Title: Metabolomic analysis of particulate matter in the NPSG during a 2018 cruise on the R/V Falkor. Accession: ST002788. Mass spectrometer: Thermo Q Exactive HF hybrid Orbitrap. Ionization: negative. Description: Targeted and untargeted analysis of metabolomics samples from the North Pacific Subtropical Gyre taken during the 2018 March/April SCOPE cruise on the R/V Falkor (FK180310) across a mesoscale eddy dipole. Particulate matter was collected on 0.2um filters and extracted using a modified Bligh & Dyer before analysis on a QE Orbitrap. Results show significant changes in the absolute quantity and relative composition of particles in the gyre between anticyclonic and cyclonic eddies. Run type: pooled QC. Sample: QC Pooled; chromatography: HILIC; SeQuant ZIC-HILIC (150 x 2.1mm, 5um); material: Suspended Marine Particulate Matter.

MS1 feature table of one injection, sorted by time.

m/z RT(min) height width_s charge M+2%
157.015 3.72 1.4e5 54 - -
278.133 3.72 1.3e5 13 - -
275.150 3.72 1.1e5 17 - -
61.027 3.74 3.0e5 16 - -
149.994 3.75 1.8e5 119 - -
227.201 3.75 1.2e5 12 - -
61.004 3.77 1.9e5 18 - -
128.034 3.80 1.0e5 38 - -
315.145 3.82 1.6e5 35 - -
61.010 3.83 2.1e5 7 - -
307.140 3.83 1.1e5 9 - -
245.140 3.85 1.1e5 9 - -
260.122 3.85 7.7e4 13 - -
115.039 3.86 1.4e5 66 - -
241.108 3.86 1.4e5 14 - -
261.097 3.86 1.0e5 18 - -
117.055 3.86 9.7e4 6 - -
249.970 3.88 2.8e5 18 - -
391.198 3.88 1.6e5 60 - -
125.035 3.88 1.3e5 15 - -
173.957 3.88 1.2e5 29 - -
147.067 3.89 4.8e5 6 - -
173.082 3.89 2.9e5 9 - -
333.156 3.89 2.7e5 57 - -
111.019 3.89 2.3e5 18 - -
129.091 3.89 1.6e5 104 - -
232.925 3.89 1.6e5 7 - -
67.029 3.89 1.6e5 9 - -
205.072 3.89 1.2e5 9 - -
135.970 3.91 2.8e5 70 - -
257.103 3.91 1.4e5 25 - -
136.076 3.91 9.6e4 6 - -
105.045 3.92 5.5e5 6 - -
130.040 3.92 5.3e5 4 - -
131.035 3.92 5.0e5 7 - -
118.040 3.92 4.4e5 4 - -
133.051 3.92 3.6e5 18 - -
171.067 3.92 3.5e5 13 - -
186.078 3.92 2.8e5 10 - -
198.078 3.92 2.5e5 8 - -
146.071 3.92 2.1e5 15 - -
189.077 3.92 1.7e5 10 - -
162.066 3.92 1.7e5 5 - -
172.062 3.92 1.4e5 8 - -
60.870 3.94 5.3e5 4 - -
110.975 3.94 2.4e5 18 - -
186.006 3.94 1.8e5 17 - -
249.098 3.94 1.2e5 8 - -
287.114 3.94 1.2e5 7 - -
229.144 3.94 1.0e5 11 - -
199.097 3.94 8.5e4 6 - -
237.124 3.96 3.9e5 105 - -
168.004 3.96 9.2e4 11 - -
82.029 3.97 4.9e5 12 - -
65.997 3.97 4.8e5 10 - -
65.013 3.97 4.0e5 11 - -
150.066 3.97 3.0e5 18 - -
96.056 3.97 1.9e5 8 - -
96.008 3.97 1.7e5 17 - -
375.203 3.97 1.6e5 13 - -
273.098 3.97 1.3e5 84 - -
100.039 3.99 1.6e5 29 - -
227.129 3.99 1.2e5 13 - -
213.073 3.99 1.0e5 15 - -
293.125 3.99 7.5e4 7 - -
113.060 4.02 8.8e4 9 - -
136.051 4.03 4.0e5 12 - -
194.076 4.03 1.7e5 24 - -
96.984 4.03 1.3e5 9 - -
243.087 4.03 9.3e4 6 - -
335.172 4.05 2.1e5 31 - -
61.009 4.05 2.1e5 39 - -
61.027 4.06 2.7e5 15 - -
305.124 4.06 1.5e5 28 - -
562.874 4.06 1.1e5 9 - -
75.008 4.08 1.6e5 23 - -
173.957 4.08 1.3e5 5 - -
155.070 4.09 1.4e5 45 - -
278.133 4.09 1.1e5 17 - -
103.039 4.09 7.8e4 6 - -
82.953 4.11 2.6e5 15 - -
80.916 4.11 1.3e5 18 - -
227.129 4.11 1.1e5 6 - -
215.074 4.11 8.6e4 8 - -
61.027 4.12 2.4e5 7 - -
307.140 4.14 1.3e5 15 - -
60.977 4.14 1.2e5 10 - -
119.034 4.18 9.3e4 13 - -
82.029 4.20 5.5e5 5 - -
145.051 4.20 4.9e5 5 - -
92.024 4.20 4.4e5 4 - -
134.035 4.20 3.9e5 6 - -
148.051 4.20 3.5e5 4 - -
111.055 4.20 3.3e5 8 - -
163.062 4.20 2.4e5 7 - -
186.078 4.20 2.4e5 17 - -
110.035 4.20 2.4e5 6 - -
125.035 4.20 1.5e5 15 - -
144.056 4.20 1.4e5 5 - -
99.019 4.20 1.3e5 17 - -
108.056 4.20 9.8e4 5 - -
168.004 4.20 8.4e4 9 - -
134.046 4.23 3.9e5 34 - -
187.061 4.23 1.2e5 11 - -
287.114 4.25 1.1e5 19 - -
137.940 4.25 1.1e5 7 - -
235.119 4.26 2.6e5 18 - -
146.071 4.26 1.4e5 6 - -
375.203 4.26 1.3e5 17 - -
199.097 4.26 1.2e5 8 - -
173.957 4.26 1.2e5 36 - -
61.027 4.28 2.3e5 17 - -
60.975 4.28 1.7e5 30 - -
113.060 4.28 1.2e5 7 - -
331.176 4.28 1.1e5 7 - -
172.976 4.28 8.5e4 12 - -
93.000 4.32 1.6e5 18 - -
137.035 4.32 1.2e5 10 - -
232.925 4.32 8.5e4 8 - -
155.070 4.34 1.2e5 22 - -
331.140 4.34 8.6e4 8 - -
117.055 4.35 8.9e4 11 - -
227.315 4.37 2.0e5 36 - -
171.102 4.37 1.7e5 33 - -
303.145 4.37 1.3e5 94 - -
213.073 4.37 9.8e4 9 - -
131.035 4.38 4.5e5 6 - -
122.035 4.38 3.9e5 8 - -
147.067 4.38 3.8e5 6 - -
138.066 4.38 2.5e5 26 - -
189.077 4.38 1.7e5 21 - -
201.113 4.38 1.5e5 72 - -
562.875 4.38 1.4e5 16 - -
99.044 4.40 1.9e5 69 - -
61.037 4.40 1.1e5 6 - -
275.150 4.40 9.9e4 8 - -
246.930 4.40 7.2e4 9 - -
61.027 4.43 3.2e5 21 - -
157.015 4.44 1.0e5 6 - -
116.927 4.46 3.3e5 35 - -
75.008 4.46 1.9e5 16 - -
114.019 4.46 1.6e5 10 - -
89.023 4.48 8.9e4 12 - -
173.045 4.49 4.7e5 282 - -
273.098 4.49 1.4e5 32 - -
61.017 4.51 3.1e5 5 - -
80.011 4.51 1.2e5 28 - -
301.129 4.51 9.2e4 10 - -
165.019 4.52 1.3e5 80 - -
256.236 4.54 2.1e5 69 - -
125.035 4.54 1.4e5 6 - -
136.076 4.54 1.1e5 17 - -
60.870 4.55 5.6e5 9 - -
315.145 4.55 1.3e5 6 - -
277.166 4.55 9.6e4 9 - -
110.035 4.57 2.4e5 6 - -
147.067 4.57 1.9e5 12 - -
60.974 4.57 1.5e5 13 - -
391.198 4.57 1.4e5 24 - -
100.039 4.57 1.3e5 14 - -
113.060 4.57 1.2e5 7 - -
239.140 4.57 1.1e5 21 - -
205.072 4.57 9.2e4 8 - -
199.097 4.57 8.6e4 7 - -
145.051 4.58 4.2e5 7 - -
60.979 4.58 1.6e5 10 - -
96.056 4.58 1.2e5 10 - -
137.035 4.58 1.0e5 5 - -
61.009 4.60 2.1e5 21 - -
562.875 4.60 1.3e5 11 - -
146.035 4.60 7.7e4 6 - -
185.154 4.63 1.6e5 90 - -
229.108 4.63 1.5e5 61 - -
287.114 4.63 1.1e5 16 - -
125.899 4.63 1.1e5 6 - -
305.124 4.64 1.2e5 19 - -
227.201 4.64 1.0e5 10 - -
217.072 4.64 9.4e4 6 - -
80.916 4.66 1.2e5 23 - -
90.009 4.67 1.0e5 6 - -
82.040 4.69 5.5e5 6 - -
86.024 4.69 4.2e5 5 - -
134.035 4.69 3.7e5 6 - -
123.055 4.69 3.4e5 6 - -
111.055 4.69 2.7e5 5 - -
122.035 4.69 2.4e5 6 - -
307.140 4.69 1.5e5 36 - -
99.019 4.69 1.5e5 26 - -
257.103 4.69 1.4e5 41 - -
243.087 4.69 1.4e5 15 - -
60.978 4.69 1.3e5 14 - -
277.166 4.69 1.2e5 4 - -
263.114 4.69 1.1e5 11 - -
78.918 4.69 1.1e5 28 - -
275.150 4.69 1.0e5 12 - -
101.023 4.69 8.3e4 8 - -
138.066 4.71 2.1e5 6 - -
191.093 4.71 7.6e4 9 - -
61.006 4.74 1.5e5 6 - -
137.035 4.74 1.0e5 7 - -
